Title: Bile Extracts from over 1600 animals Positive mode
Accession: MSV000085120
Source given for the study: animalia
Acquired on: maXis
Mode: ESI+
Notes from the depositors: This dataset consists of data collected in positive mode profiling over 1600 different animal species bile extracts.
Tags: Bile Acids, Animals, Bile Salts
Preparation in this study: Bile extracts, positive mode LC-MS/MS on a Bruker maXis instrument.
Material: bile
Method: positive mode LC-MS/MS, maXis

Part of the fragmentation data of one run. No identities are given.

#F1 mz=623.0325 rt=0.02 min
125.991	5
204.978	4
287.946	5
289.943	9
291.938	6
329.954	4
331.957	16
349.962	4
351.957	11
353.954	7
373.966	5
393.971	27
395.962	7
411.983	4
413.975	16
415.971	17
455.989	21
457.991	8
475.993	25
477.989	43
478.979	4
540.005	100
541.010	14
558.018	38
559.007	5
623.033	100

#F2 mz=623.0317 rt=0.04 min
204.974	4
287.947	4
289.944	9
290.928	7
331.953	15
351.954	8
353.954	7
373.965	6
393.969	20
413.978	14
415.976	11
455.983	20
457.992	5
475.994	20
477.000	4
477.988	35
478.988	4
496.006	4
540.007	95
541.011	13
558.015	33
559.019	5
623.032	100

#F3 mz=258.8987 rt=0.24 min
96.068	5
98.984	6
100.101	4
104.108	100
112.900	4
114.038	6
125.001	75
125.999	4
130.092	5
143.013	7
144.105	16
175.119	4
184.075	89
185.052	5
186.076	4
198.969	6

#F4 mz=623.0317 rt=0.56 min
125.991	5
269.936	5
287.949	7
289.946	9
290.927	5
291.936	6
311.953	5
331.952	16
333.957	5
349.966	5
351.960	13
352.942	4
353.953	5
373.966	6
393.971	24
395.964	4
413.979	14
415.973	16
455.987	19
457.992	7
475.988	24
477.987	43
478.992	4
540.005	100
541.012	11
558.021	30
559.012	6
623.031	81

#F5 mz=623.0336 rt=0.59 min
125.992	5
204.974	4
245.934	5
269.936	5
287.949	7
289.941	7
290.924	7
291.939	4
331.952	14
333.948	5
349.965	4
351.952	8
353.960	5
373.967	5
393.967	27
413.974	19
415.970	15
416.955	4
455.987	26
457.981	7
475.996	25
477.987	37
478.985	4
496.000	4
540.004	100
541.006	13
558.014	34
559.021	5
623.032	99

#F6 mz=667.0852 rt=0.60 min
294.131	5
331.950	6
383.970	5
476.000	5
540.009	14
622.030	100
622.982	9
623.034	18

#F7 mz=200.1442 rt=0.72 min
106.072	6
120.019	5
140.956	5
143.073	6
146.960	7
157.083	8
170.099	60
171.108	34
172.079	5
174.977	5
200.145	100

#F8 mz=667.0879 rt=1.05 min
351.960	4
477.988	5
539.992	9
541.000	4
558.015	5
621.912	6
622.025	100
622.998	10
623.032	11

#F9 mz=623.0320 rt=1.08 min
245.939	4
269.937	5
274.932	4
287.950	6
289.944	9
290.929	5
331.956	12
333.950	4
351.962	10
353.949	6
373.965	5
393.969	26
395.966	6
413.974	13
415.971	15
455.987	18
457.981	6
475.992	24
477.989	39
478.985	5
540.005	100
541.010	13
558.018	32
559.025	5
623.029	83

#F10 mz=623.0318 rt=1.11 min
125.993	5
204.975	4
269.935	5
287.945	6
289.942	10
290.929	5
291.937	7
311.949	5
329.959	5
331.955	12
333.946	4
349.966	5
351.960	12
352.939	5
353.953	5
373.967	6
393.971	28
395.960	4
413.976	19
415.973	15
455.987	23
457.983	7
475.993	24
477.993	42
478.986	7
540.004	100
541.009	12
558.017	36
559.020	7
623.031	90

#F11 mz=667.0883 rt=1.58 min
475.998	5
540.007	11
557.996	4
622.027	100
623.020	14
624.008	4
624.060	4

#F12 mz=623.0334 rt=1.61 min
269.935	5
287.947	5
289.946	7
291.942	4
329.958	5
331.955	11
333.950	5
351.960	10
353.952	7
393.971	21
395.961	5
413.978	15
415.975	13
455.989	17
457.986	9
475.992	22
477.990	37
478.994	5
540.007	100
541.011	10
558.019	29
623.030	79

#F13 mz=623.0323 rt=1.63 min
125.992	5
204.972	5
245.938	5
267.939	4
269.933	6
287.948	7
289.942	9
290.929	5
291.936	5
309.951	5
311.947	5
329.959	5
331.955	17
333.952	7
349.965	5
351.963	11
373.968	5
393.969	25
395.961	6
413.978	21
415.972	19
416.960	4
455.986	24
457.979	8
475.993	27
477.989	40
478.984	9
540.006	100
541.007	18
558.016	36
559.019	4
623.033	95

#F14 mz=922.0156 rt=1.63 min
667.429	4
922.020	100

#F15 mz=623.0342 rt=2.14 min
125.994	5
269.934	4
287.951	4
289.942	7
290.921	4
291.940	5
329.955	5
331.955	13
333.950	6
351.961	10
353.959	6
373.965	5
393.971	22
411.983	4
413.977	15
415.970	16
455.988	23
457.987	8
475.993	23
477.988	41
540.007	100
541.010	12
558.016	31
623.033	78

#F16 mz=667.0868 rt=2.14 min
371.962	5
540.009	10
621.893	6
621.928	7
622.027	100
623.022	17

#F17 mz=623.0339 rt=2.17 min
269.935	4
287.946	5
289.942	8
291.939	6
311.949	5
331.955	13
333.939	5
351.958	8
353.957	6
393.968	21
395.966	4
413.974	11
415.970	12
455.986	21
457.985	7
475.994	26
477.989	34
478.984	5
540.007	100
541.006	13
558.015	30
623.033	91

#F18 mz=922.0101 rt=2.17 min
677.930	5
901.880	6
922.022	100

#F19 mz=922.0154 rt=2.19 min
415.075	5
591.755	6
922.013	100

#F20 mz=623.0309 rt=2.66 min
204.977	4
289.947	8
290.926	5
291.940	6
329.956	4
331.954	14
332.941	5
333.940	5
349.964	5
351.961	8
352.945	6
353.959	5
373.960	7
393.972	27
413.979	15
415.926	4
415.970	17
416.967	5
455.986	26
457.986	5
475.995	23
477.987	42
478.975	5
540.007	100
540.999	15
558.017	33
623.032	92

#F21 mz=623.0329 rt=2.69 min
125.989	4
287.948	6
289.942	9
290.932	6
291.940	4
331.951	12
351.958	8
353.951	5
393.972	22
395.965	4
413.973	9
415.973	13
455.986	23
457.979	6
475.992	23
477.988	39
540.007	100
541.010	12
558.017	31
623.032	86

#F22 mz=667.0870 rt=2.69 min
152.048	5
222.049	5
276.126	7
413.986	4
495.021	5
539.872	5
540.015	13
541.014	5
558.028	5
621.921	13
622.027	100
623.031	30
624.051	5

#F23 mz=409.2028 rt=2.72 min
111.102	7
150.081	6
153.065	5
183.087	6
221.126	26
222.130	7
234.082	7
240.870	5
248.133	5
249.121	15
254.143	6
267.132	49
276.093	6
290.990	5
292.156	17
296.143	5
311.117	6
338.167	100
339.171	14
340.176	7
409.199	47

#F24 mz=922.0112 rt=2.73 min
301.010	6
301.073	30
302.075	10
303.060	6
336.116	5
342.096	6
412.003	5
489.279	5
650.146	7
922.018	100

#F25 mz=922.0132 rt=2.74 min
104.105	4
204.060	4
208.865	4
293.152	4
301.069	15
303.059	5
550.122	4
595.163	4
674.982	4
922.008	100

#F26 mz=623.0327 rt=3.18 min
269.943	5
287.944	5
289.944	10
291.937	4
292.927	5
311.946	4
329.960	5
331.954	14
333.950	5
351.957	11
352.945	4
353.954	7
393.973	28
413.976	21
414.970	4
415.971	18
455.984	25
457.988	7
475.993	27
477.988	46
478.986	6
540.005	100
541.013	13
558.019	41
623.031	93

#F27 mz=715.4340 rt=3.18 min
129.099	9
130.086	6
147.114	17
173.115	4
185.131	11
212.100	5
227.140	92
228.144	11
230.111	9
256.167	4
260.195	23
270.180	6
298.059	5
298.176	100
299.178	18
325.188	10
329.214	5
343.195	5
347.232	26
348.221	9
369.211	43
370.213	11
371.220	6
400.260	5
418.264	16
419.277	5
438.233	21
439.222	5
456.236	13
457.246	4
489.298	9
697.422	6
715.433	91

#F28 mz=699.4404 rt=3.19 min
129.100	6
147.112	12
213.123	45
228.135	22
260.198	25
261.199	6
284.161	40
285.162	7
341.116	7
341.181	100
342.181	15
343.186	5
359.269	6
412.256	4
416.282	7
440.251	21
441.249	5
487.322	10
488.315	6
699.441	53

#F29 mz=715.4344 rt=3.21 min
129.100	5
130.086	5
143.079	4
147.114	23
185.124	5
199.146	6
212.102	9
227.141	100
228.146	8
230.113	7
242.188	10
260.195	20
298.061	4
298.174	99
299.178	20
300.193	8
325.195	8
343.197	5
347.229	26
348.223	8
369.213	46
370.194	5
370.227	7
371.211	5
400.251	5
418.259	16
419.274	5
438.148	5
438.234	27
439.220	5
456.238	16
457.244	4
489.303	18
551.321	8
602.390	5
715.439	92

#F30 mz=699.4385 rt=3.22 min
129.102	8
147.112	7
171.115	5
197.167	4
213.124	31
214.123	7
228.138	18
260.200	31
284.162	46
285.160	8
300.212	4
341.179	100
342.181	19
359.241	5
359.264	6
412.266	6
416.287	9
440.256	15
441.238	5
487.321	13
699.438	61
